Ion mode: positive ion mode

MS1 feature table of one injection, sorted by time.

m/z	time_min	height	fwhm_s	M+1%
307.588	0.43	2.5e3	7	-
261.061	0.43	2.4e3	1	-
236.073	0.43	1.4e4	8	-
204.997	0.43	9.3e3	8	-
218.154	0.44	5.4e3	3	15
223.965	0.44	3.6e3	7	-
229.152	0.44	3.1e3	4	-
189.018	0.44	2.5e3	8	-
237.002	0.44	2.2e3	3	-
137.071	0.44	2.9e3	2	-
179.991	0.45	3.4e3	9	-
223.005	0.45	2.3e3	3	-
195.969	0.45	1.4e4	10	-
630.074	0.45	3.0e3	12	-
668.029	0.46	2.5e3	6	-
113.034	0.46	2.5e3	3	-
646.044	0.47	7.2e3	6	17
236.999	0.47	2.4e3	3	-
218.983	0.47	1.1e4	7	-
270.952	0.47	8.9e3	7	-
172.976	0.47	6.6e3	6	-
214.918	0.47	4.2e3	2	-
232.013	0.48	5.1e3	4	-
266.892	0.49	2.2e3	3	-
167.014	0.49	4.2e3	6	-
118.123	0.49	4.0e3	3	-
111.009	0.49	2.4e3	7	-
347.027	0.50	1.0e4	3	-
362.996	0.50	8.2e3	3	-
139.988	0.50	2.8e3	7	-
325.046	0.51	4.4e3	3	-
156.042	0.51	4.2e3	6	-
123.040	0.51	3.6e3	7	-
460.972	0.51	3.3e3	3	-
422.031	0.51	2.4e3	3	-
142.975	0.51	4.5e3	6	-
160.986	0.51	3.0e3	4	-
223.005	0.51	3.0e3	2	-
128.951	0.52	1.4e4	8	-
159.968	0.52	5.3e3	5	-
146.028	0.52	4.8e3	5	-
182.986	0.52	3.1e3	7	-
141.002	0.52	1.5e4	2	-
77.039	0.52	1.2e4	1	-
151.036	0.52	6.7e3	3	-
229.146	0.52	2.5e3	2	-
132.904	0.52	2.2e3	5	-
247.041	0.53	1.0e4	4	-
653.103	0.53	3.5e3	3	-
223.962	0.53	3.2e3	5	-
327.056	0.53	1.0e4	2	22
279.092	0.53	4.9e3	19	-
202.038	0.53	4.5e3	3	-
324.059	0.53	4.4e3	3	-
202.516	0.53	2.6e3	2	-
445.055	0.54	7.0e3	2	-
483.992	0.54	4.9e3	2	-
432.021	0.54	4.8e3	2	-
196.989	0.54	4.5e3	1	-
235.012	0.54	4.4e3	2	-
263.012	0.54	3.7e3	3	-
230.538	0.54	2.3e3	2	-
186.112	0.54	1.3e4	1	-
112.050	0.54	6.7e3	2	-
246.524	0.54	5.1e3	3	-
302.518	0.54	4.8e3	2	-
161.011	0.54	3.6e3	3	-
749.071	0.54	3.4e3	2	-
498.038	0.54	3.1e3	2	-
287.021	0.54	3.1e3	2	-
310.510	0.54	2.5e3	2	-
294.530	0.54	2.5e3	1	-
368.990	0.54	2.4e3	3	-
362.010	0.54	2.4e3	4	-
340.995	0.54	2.4e3	2	-
304.160	0.54	2.3e3	1	-
392.031	0.54	2.3e3	2	-
402.015	0.55	1.1e4	2	17
192.159	0.55	1.0e4	2	-
287.979	0.55	9.0e3	3	-
277.032	0.55	5.5e3	3	-
222.022	0.55	5.3e3	2	17
420.022	0.55	5.1e3	3	-
246.527	0.55	5.1e3	3	-
499.985	0.55	4.9e3	2	-
461.052	0.55	4.1e3	3	-
250.964	0.55	4.0e3	3	-
750.056	0.55	4.0e3	2	-
712.114	0.55	3.3e3	1	-
448.013	0.55	2.5e3	3	-
203.042	0.55	1.1e4	2	-
387.004	0.55	9.1e3	2	-
233.981	0.55	7.6e3	1	-
173.011	0.55	5.9e3	2	-
405.015	0.55	5.0e3	4	-
135.029	0.55	4.7e3	4	-
260.043	0.55	4.3e3	2	-
484.973	0.55	4.0e3	3	-
146.996	0.55	3.5e3	3	-
214.516	0.55	3.2e3	2	-
477.029	0.55	3.0e3	3	-
443.035	0.55	2.7e3	2	-
295.021	0.55	2.4e3	2	-
256.990	0.55	2.3e3	3	-
223.524	0.55	2.2e3	3	-
309.049	0.56	1.3e4	3	-
154.034	0.56	6.0e3	3	-
316.987	0.56	5.0e3	3	-
244.971	0.56	3.6e3	3	-
185.028	0.56	3.6e3	2	-
267.979	0.56	3.6e3	3	-
191.984	0.56	3.3e3	3	-
180.543	0.56	3.3e3	3	-
297.014	0.56	3.2e3	2	-
249.046	0.56	3.2e3	3	-
353.012	0.56	2.7e3	3	-
293.070	0.56	2.7e3	2	-
171.538	0.56	2.4e3	3	-
156.038	0.56	2.4e3	3	-
172.045	0.56	2.1e3	2	-
177.024	0.56	2.1e3	6	-
393.001	0.56	5.4e3	3	-
139.018	0.56	4.2e3	6	-
174.003	0.56	3.3e3	3	-
144.102	0.56	3.2e3	3	-
191.979	0.56	3.1e3	4	-
459.010	0.56	3.0e3	3	-
223.008	0.56	2.8e3	2	-
252.988	0.56	2.7e3	3	-
408.980	0.56	2.4e3	2	-
346.997	0.57	1.3e4	3	-
158.506	0.57	4.6e3	3	-
167.510	0.57	3.7e3	3	-
183.006	0.57	3.2e3	2	-
377.027	0.57	3.0e3	2	-
302.969	0.57	6.9e3	3	-
145.051	0.57	6.7e3	3	-
96.044	0.57	5.8e3	2	-
354.935	0.57	2.1e3	3	-
320.981	0.58	2.2e3	4	-
439.006	0.59	2.3e3	3	-
324.046	0.59	4.2e3	2	-
193.002	0.60	1.5e4	3	-
120.019	0.60	4.8e3	3	-
523.041	0.60	3.1e3	2	-
207.019	0.60	2.3e3	3	-
205.021	0.60	1.4e4	3	-
357.036	0.60	1.0e4	2	-
295.063	0.60	9.7e3	2	-
137.891	0.60	8.0e3	1	-
311.031	0.60	5.9e3	2	15
156.019	0.60	5.4e3	2	-
239.006	0.60	5.4e3	2	-
108.514	0.60	5.2e3	3	-
300.007	0.60	4.3e3	2	-
216.017	0.60	3.4e3	3	-
88.000	0.60	2.7e3	3	-
94.040	0.60	2.7e3	3	-
358.044	0.60	2.2e3	2	-
237.989	0.61	1.3e4	3	-
374.025	0.61	7.6e3	2	18
117.519	0.61	7.4e3	3	-
236.973	0.61	6.7e3	2	-
258.946	0.61	4.3e3	2	-
499.026	0.61	2.9e3	3	-
126.524	0.61	2.9e3	3	-
394.983	0.61	2.1e3	3	-
241.976	0.61	2.3e3	4	-
223.962	0.61	2.1e3	9	-
258.943	0.63	4.8e3	4	-
213.014	0.63	2.9e3	3	-
287.979	0.63	2.3e3	5	-
404.015	0.63	4.6e3	5	-
347.025	0.63	4.6e3	3	-
422.026	0.64	2.2e3	5	-
229.152	0.64	5.7e3	4	-
202.514	0.64	2.9e3	3	-
241.976	0.64	2.5e3	3	-
136.508	0.65	2.4e3	4	-
290.018	0.65	3.6e3	3	-
276.984	0.66	3.6e3	2	-
272.007	0.66	2.5e3	5	-
211.519	0.66	2.3e3	4	-
405.207	0.67	2.9e3	3	20
282.119	0.67	8.6e3	3	12
150.077	0.67	3.1e3	3	-
277.032	0.68	2.3e3	13	-
136.062	0.68	1.5e4	5	-
250.093	0.68	6.0e3	4	-
370.052	0.68	2.7e3	5	-
236.992	0.69	1.0e4	4	-
202.518	0.69	4.3e3	4	-
158.154	0.69	3.6e3	4	-
232.013	0.69	3.4e3	4	-
211.523	0.69	3.0e3	3	-
255.010	0.69	2.9e3	3	-
130.050	0.70	1.2e4	5	-
290.135	0.70	9.9e3	4	14
241.156	0.70	6.9e3	5	-
223.032	0.70	6.4e3	3	-
273.038	0.70	2.7e3	4	-
327.057	0.71	3.3e3	10	-
337.045	0.72	2.5e3	6	-
169.048	0.72	2.2e3	4	-
218.980	0.72	4.3e3	7	-
318.068	0.73	2.9e3	12	49
96.961	0.73	2.5e3	87	-
337.039	0.74	2.5e3	2	-
182.985	0.74	3.8e3	14	-
216.086	0.74	2.5e3	2	-
298.572	0.74	2.3e3	11	-
203.034	0.75	4.6e3	10	-
167.549	0.75	2.5e3	21	-
169.044	0.76	2.5e3	21	-
272.933	0.76	2.5e3	10	-
357.079	0.76	2.1e3	3	-
220.023	0.76	3.6e3	4	-
357.076	0.77	2.3e3	6	-
255.942	0.77	4.9e3	5	-
165.047	0.78	5.2e3	12	-
257.975	0.78	3.2e3	5	-
184.000	0.78	2.7e3	3	-
241.976	0.79	2.7e3	2	-
145.001	0.79	2.3e3	13	-
206.048	0.80	1.2e4	5	8
236.070	0.81	1.5e4	26	-
272.936	0.81	2.2e3	3	-
231.907	0.81	2.3e3	9	-
118.122	0.82	5.2e3	15	-
216.089	0.82	2.4e3	4	-
181.025	0.82	6.0e3	4	-
130.017	0.82	2.9e3	4	-
402.010	0.82	2.3e3	8	-
257.979	0.83	3.4e3	3	-
277.028	0.83	2.2e3	3	-
196.987	0.83	3.9e3	6	-
203.008	0.84	9.5e3	4	-
264.051	0.84	4.1e3	4	22
210.019	0.84	3.9e3	6	-
213.509	0.84	2.3e3	6	-
171.534	0.85	1.4e4	6	14
313.051	0.85	7.9e3	6	24
347.037	0.85	4.9e3	6	-
424.101	0.85	4.6e3	10	20
192.007	0.85	4.3e3	6	-
412.981	0.85	3.6e3	7	-
180.540	0.85	2.8e3	6	-
162.529	0.85	9.5e3	6	13
380.996	0.85	3.7e3	7	-
464.097	0.85	3.0e3	3	-
301.075	0.85	2.5e3	11	-
118.065	0.86	4.9e3	2	-
283.024	0.87	5.7e3	5	-
121.064	0.87	4.1e3	4	-
349.989	0.87	2.5e3	3	-
91.054	0.87	1.4e4	4	7
204.062	0.87	4.7e3	3	-
220.026	0.87	4.4e3	9	-
401.099	0.87	2.2e3	3	-
317.996	0.88	4.4e3	4	-
220.023	0.88	4.0e3	12	-
255.945	0.89	4.3e3	5	-
257.975	0.89	2.8e3	5	-
173.028	0.92	4.6e3	3	-
102.013	0.92	2.1e3	31	-
272.960	0.92	4.6e3	3	-
202.038	0.92	2.6e3	2	-
205.996	0.92	2.1e3	3	-
132.101	0.93	1.2e4	3	7
86.096	0.93	1.1e4	3	8
241.979	0.93	2.7e3	2	-
255.942	0.96	4.8e3	5	-
241.153	0.96	2.8e3	4	-
126.989	0.97	3.0e3	24	-
236.999	0.97	2.7e3	2	-
162.007	0.97	2.7e3	9	-
255.010	0.97	2.5e3	14	-
233.115	0.97	5.2e3	2	-
236.995	0.97	2.6e3	5	-
176.038	0.98	1.2e4	4	-
218.974	0.98	2.9e3	3	-
334.542	0.99	2.2e3	3	-
279.092	0.99	6.1e3	17	-
202.372	1.00	2.9e3	3	-
200.076	1.00	3.5e3	3	-
399.111	1.00	2.5e3	3	-
292.083	1.00	2.2e3	3	-
86.096	1.01	1.5e4	3	6
347.150	1.01	5.1e3	3	-
300.007	1.01	4.7e3	4	-
234.065	1.01	4.7e3	4	-
301.140	1.01	4.2e3	3	-
275.090	1.01	3.6e3	3	-
432.239	1.01	3.1e3	2	-
470.185	1.01	2.3e3	2	-
232.029	1.01	2.3e3	4	-
429.549	1.01	4.2e3	4	36
421.561	1.01	2.7e3	3	39
77.039	1.02	1.4e4	2	-
198.940	1.02	1.2e4	2	-
276.068	1.02	1.2e4	4	-
88.022	1.02	8.4e3	1	-
231.909	1.02	7.9e3	1	-
432.554	1.02	5.3e3	2	-
317.054	1.02	3.2e3	3	-
731.053	1.02	2.5e3	1	-
193.069	1.03	2.3e3	3	-
267.059	1.03	5.6e3	3	-
170.065	1.03	5.1e3	6	19
673.082	1.04	6.1e3	6	28
667.075	1.04	4.8e3	5	28
136.062	1.04	4.1e3	4	-
174.148	1.04	3.1e3	7	-
230.358	1.04	5.3e3	7	34
231.045	1.04	4.6e3	3	-
681.066	1.04	2.8e3	4	52
407.110	1.04	2.2e3	2	-
269.569	1.05	1.0e4	3	-
689.051	1.05	7.8e3	5	32
412.988	1.05	6.6e3	9	35
670.078	1.05	6.2e3	4	56
651.607	1.05	5.4e3	4	28
749.071	1.05	4.2e3	5	-
243.044	1.05	3.6e3	2	-
317.545	1.05	3.5e3	5	-
467.091	1.05	3.5e3	4	20
307.766	1.05	3.1e3	4	-
643.117	1.05	3.0e3	4	63
787.019	1.05	2.6e3	6	33
378.010	1.05	2.2e3	5	-
217.707	1.05	1.4e4	6	-
334.042	1.05	1.3e4	6	29
409.085	1.05	1.2e4	4	16
319.067	1.05	1.2e4	5	27
353.017	1.05	1.1e4	6	28
236.073	1.05	1.1e4	2	-
338.041	1.05	8.8e3	8	25
242.562	1.05	8.1e3	3	-
447.054	1.05	7.4e3	4	57
394.016	1.05	6.8e3	5	29
328.054	1.05	6.3e3	5	28
308.263	1.05	6.0e3	3	-
662.090	1.05	4.3e3	4	67
441.729	1.05	3.7e3	4	73
405.000	1.05	3.6e3	4	-
257.079	1.05	3.5e3	4	-
666.071	1.05	3.4e3	5	-
294.541	1.05	3.3e3	6	-
335.041	1.05	3.3e3	4	32
381.091	1.05	3.1e3	4	-
379.017	1.05	3.1e3	8	38
459.707	1.05	2.8e3	5	62
322.519	1.05	2.6e3	7	-
348.036	1.05	2.6e3	4	-
659.095	1.05	2.5e3	3	-
393.520	1.05	2.4e3	5	-
202.373	1.06	5.7e3	6	27
364.003	1.06	5.3e3	7	28
261.534	1.06	4.5e3	4	-
347.028	1.06	3.9e3	7	-
329.054	1.06	3.4e3	4	33
317.052	1.06	3.0e3	5	-
330.516	1.06	2.7e3	5	29
522.062	1.06	2.6e3	7	-
452.379	1.06	2.5e3	4	54
421.087	1.06	2.4e3	6	-
387.006	1.06	4.0e3	9	38
301.076	1.07	2.2e3	14	-
241.156	1.08	3.4e3	16	-
272.936	1.08	2.4e3	2	-
241.976	1.09	2.7e3	3	-
126.990	1.09	2.7e3	5	-
189.007	1.10	4.6e3	3	-
236.999	1.10	3.5e3	6	-
325.921	1.11	2.3e3	3	-
279.910	1.11	2.1e3	2	-
241.979	1.12	2.7e3	2	-
218.974	1.12	3.3e3	3	-
216.086	1.12	2.3e3	3	-
255.010	1.13	2.7e3	6	-
160.989	1.13	1.0e4	2	-
307.908	1.13	2.5e3	25	-
241.153	1.14	2.7e3	2	-
185.023	1.14	4.4e3	32	-
216.089	1.15	2.3e3	2	-
126.993	1.16	3.5e3	2	-
230.889	1.16	2.3e3	36	-
146.975	1.17	2.5e3	4	-
311.123	1.17	2.4e3	5	24
145.001	1.17	3.0e3	22	-
307.903	1.17	2.5e3	4	-
280.092	1.19	2.2e3	3	-
232.927	1.20	4.9e3	11	-
185.116	1.20	4.9e3	3	-
158.961	1.21	6.1e3	29	-
218.974	1.21	4.5e3	4	-
272.933	1.22	4.2e3	9	-
129.980	1.22	3.3e3	5	-
236.999	1.22	3.0e3	3	-
239.969	1.23	2.7e3	2	-
